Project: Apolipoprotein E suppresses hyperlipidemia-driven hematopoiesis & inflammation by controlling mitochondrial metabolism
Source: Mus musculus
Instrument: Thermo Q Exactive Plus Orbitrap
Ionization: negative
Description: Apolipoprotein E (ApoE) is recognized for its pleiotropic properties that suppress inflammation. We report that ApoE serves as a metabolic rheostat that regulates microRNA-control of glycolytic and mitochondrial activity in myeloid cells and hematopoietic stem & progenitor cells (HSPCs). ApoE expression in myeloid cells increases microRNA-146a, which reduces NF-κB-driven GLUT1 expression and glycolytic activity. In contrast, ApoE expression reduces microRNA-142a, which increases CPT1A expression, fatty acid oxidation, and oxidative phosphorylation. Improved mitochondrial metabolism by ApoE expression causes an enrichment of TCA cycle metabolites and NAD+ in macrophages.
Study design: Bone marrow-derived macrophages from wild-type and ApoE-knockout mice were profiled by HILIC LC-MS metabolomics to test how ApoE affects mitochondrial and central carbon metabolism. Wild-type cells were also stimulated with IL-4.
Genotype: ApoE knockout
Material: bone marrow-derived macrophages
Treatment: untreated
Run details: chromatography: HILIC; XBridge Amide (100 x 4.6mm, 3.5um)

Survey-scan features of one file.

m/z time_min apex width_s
209.9491 0.14 3.3e6 7
61.9883 0.26 4.4e6 21
65.0145 0.26 1.6e6 17
60.0171 0.29 3.4e6 9
61.0180 0.40 2.2e6 19
60.0171 0.43 3.2e6 7
61.9883 0.61 2.9e6 28
89.0247 0.66 2.3e6 16
60.0171 0.72 3.5e6 19
88.0407 0.75 1.1e6 14
61.0180 0.78 2.2e6 10
134.8948 0.81 4.9e6 52
61.9883 0.95 2.1e6 10
141.0171 1.01 1.3e7 51
61.9883 1.07 2.0e6 98
65.0145 1.07 1.7e6 31
69.0095 1.07 1.1e6 14
156.9910 1.10 9.0e6 109
158.9392 1.10 1.2e6 31
60.0171 1.16 3.5e6 21
61.0180 1.22 2.2e6 5
61.0180 1.24 2.2e6 24
60.0171 1.27 3.6e6 17
60.0171 1.51 3.3e6 7
130.0874 1.54 2.1e6 40
88.0407 1.54 1.1e6 9
60.0171 1.65 3.5e6 16
134.8948 1.91 2.4e6 33
61.0180 1.97 2.3e6 17
60.0171 2.00 3.6e6 19
89.0247 2.03 2.1e6 44
69.0095 2.03 1.1e6 21
88.0407 2.06 1.1e6 30
141.0171 2.32 1.5e7 49
156.9910 2.32 1.0e7 51
65.0145 2.32 1.6e6 47
241.0306 2.32 1.2e6 68
88.0407 2.41 1.1e6 12
61.0180 2.47 2.1e6 5
117.0194 2.67 1.2e6 5
498.9305 2.70 3.7e6 9
117.0194 2.76 1.3e6 7
130.0874 2.82 2.3e6 63
226.9948 2.82 1.8e6 12
158.9392 2.82 1.5e6 51
412.9671 2.85 3.1e6 10
421.2272 2.85 1.4e6 8
307.1952 2.85 1.4e6 8
315.0109 2.87 1.6e6 10
293.1795 2.87 1.5e6 10
128.0355 2.87 1.1e6 16
265.1480 2.90 2.0e7 8
65.0145 2.90 1.6e6 70
312.9732 2.90 1.1e6 10
313.0788 2.93 6.1e6 13
695.3168 2.93 3.3e6 10
339.2006 2.93 1.3e6 10
314.0781 2.93 1.2e6 13
240.0587 2.93 1.1e6 12
250.1451 2.93 1.1e6 8
239.0599 2.96 1.0e7 12
325.1848 2.96 3.6e6 10
223.0285 2.96 1.3e6 13
134.8949 2.99 1.8e7 13
298.1300 2.99 1.2e7 12
165.0410 2.99 6.0e6 15
136.8919 2.99 5.8e6 12
311.1690 2.99 4.4e6 10
135.8949 2.99 2.0e6 12
343.1709 3.01 2.5e6 8
273.1274 3.01 2.3e6 10
259.1189 3.01 2.2e6 12
388.1561 3.01 2.2e6 8
297.1534 3.01 2.0e6 10
219.1756 3.01 1.1e6 10
294.0656 3.04 2.9e6 12
168.9896 3.04 1.6e6 13
230.9971 3.04 1.2e6 8
233.1549 3.04 1.1e6 8
434.2669 3.07 1.9e7 8
156.9910 3.07 9.8e6 72
374.2456 3.07 7.7e6 8
187.0073 3.07 6.8e6 8
200.0567 3.07 4.7e6 10
188.9866 3.07 1.8e6 10
209.0856 3.07 1.4e6 10
417.3230 3.07 1.3e6 8
225.1499 3.10 4.3e6 10
296.0450 3.10 2.7e6 10
410.2223 3.10 2.1e6 10
389.2916 3.10 1.1e6 10
214.0513 3.12 2.8e6 8
211.1343 3.12 2.6e6 10
61.9883 3.12 2.0e6 15
229.1447 3.15 2.6e6 10
228.0187 3.15 1.2e6 12
283.2645 3.18 1.0e8 10
327.2335 3.18 1.4e7 8
329.2491 3.18 8.6e6 7
270.0258 3.18 7.6e6 8
60.0171 3.18 4.4e6 69
331.2647 3.18 3.9e6 8
289.1295 3.18 3.3e6 7
473.2187 3.18 2.5e6 7
379.2528 3.18 2.1e6 8
305.2488 3.18 1.9e6 8
185.1550 3.18 1.8e6 12
381.2419 3.18 1.6e6 8
182.0098 3.18 1.6e6 10
365.2682 3.18 1.4e6 8
255.1605 3.18 1.3e6 8
214.0030 3.18 1.2e6 8
291.1451 3.18 1.2e6 10
281.2490 3.21 2.5e7 8
445.2004 3.21 1.6e7 8
303.2333 3.21 9.5e6 8
421.1560 3.21 8.0e6 8
445.1875 3.21 7.6e6 8
269.2489 3.21 2.0e6 12
343.2862 3.21 1.8e6 10
287.1058 3.21 1.3e6 10
239.1292 3.23 1.8e7 10
279.2333 3.23 7.1e6 8
195.1393 3.23 1.5e6 10
301.2174 3.23 1.1e6 10
182.0210 3.23 1.1e6 12
255.2332 3.26 1.4e8 8
241.1448 3.26 6.3e7 10
257.1397 3.26 1.2e7 10
197.1550 3.26 1.1e7 10
60.0172 3.26 4.2e6 10
483.2970 3.26 3.3e6 8
315.2546 3.26 3.2e6 8
351.2216 3.26 2.5e6 8
353.2105 3.26 1.8e6 8
337.2367 3.26 1.5e6 8
511.4735 3.26 1.3e6 7
346.1779 3.26 1.2e6 8
241.2175 3.29 6.0e6 12
253.2177 3.29 5.0e6 10
245.1397 3.29 3.1e6 10
301.2025 3.29 2.6e6 8
249.1532 3.29 1.9e6 10
281.1082 3.29 1.2e6 8
227.2019 3.35 1.5e7 8
255.1242 3.35 5.2e6 14
183.1393 3.35 4.5e6 10
297.2439 3.35 3.2e6 12
211.1343 3.35 3.1e6 10
138.0198 3.35 1.1e6 8
213.1863 3.37 1.1e7 10
169.0873 3.37 1.2e6 12
362.1728 3.40 4.6e6 9
121.0296 3.40 3.2e6 10
215.1291 3.40 2.0e6 19
151.0403 3.40 1.1e6 10
199.1344 3.43 1.4e7 10
279.1605 3.43 3.3e6 9
295.1555 3.43 2.3e6 9
129.0559 3.43 1.5e6 14
199.1706 3.46 3.3e7 7
269.2124 3.46 9.4e6 12
112.9857 3.46 3.0e6 12
299.2595 3.46 2.2e6 10
277.1448 3.46 2.1e6 9
146.9086 3.46 1.2e6 12
371.0601 3.49 1.1e6 8
126.9052 3.52 2.1e6 8
185.1548 3.54 8.8e6 8
185.1186 3.57 2.7e7 8
273.1345 3.57 5.8e6 7
255.1968 3.57 5.7e6 10
155.0020 3.57 4.6e6 23
213.1134 3.57 2.3e6 13
257.1761 3.60 1.8e6 12
123.9022 3.60 1.1e6 23
171.1393 3.63 1.2e7 8
271.2280 3.63 8.1e6 10
241.1811 3.65 1.1e7 10
215.1654 3.65 5.2e6 8
199.0978 3.65 3.7e6 10
309.1711 3.68 7.8e6 12
269.1396 3.68 7.6e6 8
243.1603 3.68 3.4e6 10
293.1760 3.71 9.2e6 8
257.2125 3.74 4.6e6 13
239.0328 3.74 4.0e6 7
235.1705 3.74 1.6e6 7
139.0072 3.74 1.5e6 10
722.5172 3.74 1.2e6 10
214.9884 3.74 1.1e6 7
157.1236 3.77 5.6e7 7
227.1655 3.77 1.3e7 10
447.1349 3.77 1.1e7 8
164.0719 3.77 2.0e6 8
341.1611 3.77 1.7e6 10
134.8948 3.77 1.7e6 17
130.0875 3.79 4.4e6 13
229.1447 3.79 3.6e6 18
185.0821 3.79 1.6e6 17
243.1966 3.82 9.7e6 8
273.1708 3.82 8.8e6 12
145.0872 3.82 7.7e6 12
187.0978 3.82 5.9e6 13
301.0519 3.82 2.5e6 12
171.0123 3.82 1.8e6 7
159.0664 3.85 2.9e7 8
213.1498 3.85 1.8e7 8
115.0765 3.85 1.6e7 8
143.1079 3.85 7.8e6 8
273.0981 3.85 6.0e6 8
265.0751 3.85 5.7e6 67
267.1603 3.85 3.9e6 7
215.1290 3.85 3.8e6 12
283.1916 3.85 2.1e6 10
177.0923 3.88 8.5e6 8
229.1810 3.88 8.0e6 10
173.0821 3.88 6.6e6 15
289.1294 3.88 2.4e6 8
287.1501 3.88 1.3e6 8
265.1480 3.88 1.2e6 8
287.1865 3.88 1.1e6 8
155.0716 3.88 1.1e6 18
173.1185 3.90 3.3e7 7
253.1447 3.90 2.7e7 7
129.0559 3.90 2.6e7 8
353.0495 3.90 2.4e7 7
215.1654 3.90 1.7e7 8
333.0919 3.90 1.6e7 7
171.1029 3.90 1.1e7 8
187.1342 3.90 1.1e7 8
227.1291 3.90 1.0e7 7
185.1185 3.90 9.1e6 8
199.1342 3.90 8.9e6 7
201.1135 3.90 7.2e6 8
201.1498 3.90 7.1e6 15
192.0491 3.90 6.9e6 7
221.0819 3.90 3.7e6 7
241.1447 3.90 3.3e6 7
209.1549 3.90 3.2e6 7
211.0978 3.90 3.0e6 8
289.1214 3.90 2.6e6 7
255.1604 3.90 2.5e6 12
231.1603 3.90 2.4e6 7
257.1761 3.90 2.2e6 7
365.1183 3.90 2.2e6 7
245.1760 3.90 2.0e6 7
285.2073 3.90 2.0e6 8
245.1032 3.90 1.8e6 7
243.1239 3.90 1.7e6 10
245.1396 3.90 1.7e6 8
163.0766 3.90 1.7e6 7
209.0951 3.90 1.6e6 7
554.3480 3.90 1.6e6 5
259.1552 3.90 1.6e6 7
189.1135 3.90 1.5e6 13
259.1915 3.90 1.5e6 7
229.1083 3.90 1.5e6 10
217.1447 3.90 1.4e6 7
287.2229 3.90 1.4e6 7
273.1344 3.90 1.4e6 8
213.0771 3.90 1.4e6 7
231.1239 3.90 1.3e6 10
193.0871 3.90 1.3e6 5
261.1344 3.90 1.3e6 8
331.1767 3.90 1.3e6 8
271.1551 3.90 1.2e6 10
289.1018 3.90 1.2e6 5
271.1916 3.90 1.2e6 7
305.1609 3.90 1.1e6 7
182.0461 3.90 1.1e6 7
157.0508 3.93 3.0e6 12
307.1126 3.93 1.8e6 7
215.0928 3.93 1.6e6 10
242.1764 3.93 1.2e6 7
159.1028 3.96 5.4e6 12
82.9545 3.96 1.7e6 12
89.0247 3.99 2.3e6 70
217.0031 3.99 1.6e6 24
201.0258 3.99 1.1e6 24
141.0171 4.02 1.3e7 19
61.9883 4.07 2.1e7 5
155.0019 4.07 5.7e6 92
61.9883 4.13 4.2e7 5
130.0874 4.13 2.5e6 32
61.0180 4.13 2.5e6 105
61.9883 4.19 8.2e7 8
243.8994 4.19 6.6e7 39
146.9661 4.19 9.8e6 15
245.8948 4.21 2.5e7 39
89.0247 4.21 2.5e6 22
209.9492 4.24 1.4e8 31
244.8972 4.24 2.1e7 39
247.8925 4.24 3.3e6 38
225.9268 4.30 1.3e6 32
61.9883 4.33 8.7e7 12
161.9138 4.38 7.0e6 38
162.9401 4.38 3.1e6 45
198.9045 4.38 2.9e6 29
197.9066 4.38 1.6e6 20
240.9250 4.38 1.1e6 20
61.9883 4.41 9.8e7 5
146.9661 4.41 1.1e7 14
124.9841 4.41 1.5e6 32
119.0350 4.44 1.1e7 64
61.9883 4.47 9.1e7 21
146.9661 4.50 1.0e7 28
141.0171 4.50 6.6e6 8
60.0171 4.53 4.1e6 27
136.8918 4.58 2.4e6 32
130.0875 4.61 2.3e6 29
60.0171 4.64 4.0e6 21
136.8918 4.73 4.6e6 9
129.0559 4.73 1.9e6 9
121.0296 4.79 3.7e6 17
134.8948 4.84 1.6e7 29
136.8919 4.84 5.7e6 17
129.0559 4.84 1.9e6 14
135.8949 4.84 1.9e6 33
128.0355 4.84 1.4e6 226
89.0247 4.90 2.1e6 26
115.0037 4.99 2.3e6 10
145.0871 4.99 1.8e6 19
265.0750 5.16 3.3e6 110
301.0519 5.16 1.4e6 110
130.0875 5.19 2.2e6 19
333.0918 5.19 1.2e6 28
116.9287 5.19 1.1e6 57
159.0664 5.22 4.1e6 58
168.0668 5.22 2.0e6 15
121.0296 5.25 5.6e6 31
145.0871 5.25 2.4e6 19
159.1028 5.25 2.1e6 45
89.0247 5.25 1.8e6 7
117.0194 5.25 1.4e6 10
157.0871 5.30 3.3e6 29
80.9171 5.30 2.2e6 7
78.9191 5.33 2.6e6 7
89.0247 5.33 2.0e6 16
129.0195 5.36 1.1e6 26
78.9191 5.48 3.5e6 10
119.0351 5.50 9.4e6 16
155.0019 5.50 4.5e6 16
157.0871 5.50 3.7e6 15
156.9910 5.56 9.1e6 15
61.9883 5.59 4.6e6 7
157.0507 5.59 1.7e6 10
146.9661 5.59 1.5e6 9
121.0296 5.68 8.0e6 27
80.9171 5.68 3.8e6 21
78.9191 5.68 3.6e6 10
183.1028 5.68 1.2e6 55
88.0407 5.70 1.3e6 89
145.0508 5.82 2.0e7 36
60.0171 5.82 4.0e6 86
145.0870 5.82 2.7e6 22
141.0171 5.85 1.8e7 74
173.1185 5.85 7.8e6 57
65.0145 5.85 1.5e6 142
143.0715 5.93 2.6e6 63
89.0247 5.93 2.4e6 26
291.1451 5.96 1.3e6 26
227.1291 5.99 3.7e6 19
241.1447 5.99 2.8e6 27
87.0090 6.02 3.8e6 5
229.1446 6.05 3.3e6 15
161.0821 6.05 1.5e6 36
227.0927 6.05 1.3e6 33
141.0171 6.08 1.8e7 7
133.0508 6.13 3.5e6 31
185.0821 6.13 1.9e6 44
189.1134 6.13 1.6e6 33
157.0507 6.16 4.4e6 36
89.0247 6.16 2.9e6 14
87.0090 6.19 1.1e7 22
203.0927 6.19 2.0e6 36
187.0978 6.19 1.8e6 45
88.0407 6.30 1.4e6 21
131.0715 6.33 4.0e6 46
147.0664 6.33 1.3e6 21
130.0875 6.36 2.5e6 98
171.0665 6.42 3.7e6 34
117.0558 6.42 3.0e6 7
141.0171 6.45 2.4e7 43
119.0351 6.45 1.0e7 87
156.9910 6.45 9.9e6 72
217.0032 6.45 1.9e6 77
117.0558 6.47 3.9e6 12
65.0145 6.47 1.1e6 31
155.0019 6.53 5.4e6 77
134.8948 6.53 2.8e6 7
112.0517 6.56 1.6e6 19
201.0257 6.56 1.1e6 80
129.0559 6.59 3.2e6 29
87.0090 6.62 1.1e7 22
178.0512 6.62 1.3e6 14
116.0718 6.62 1.3e6 175
89.0247 6.64 3.5e6 31
160.9357 6.67 1.8e6 15
88.0407 6.67 1.3e6 7
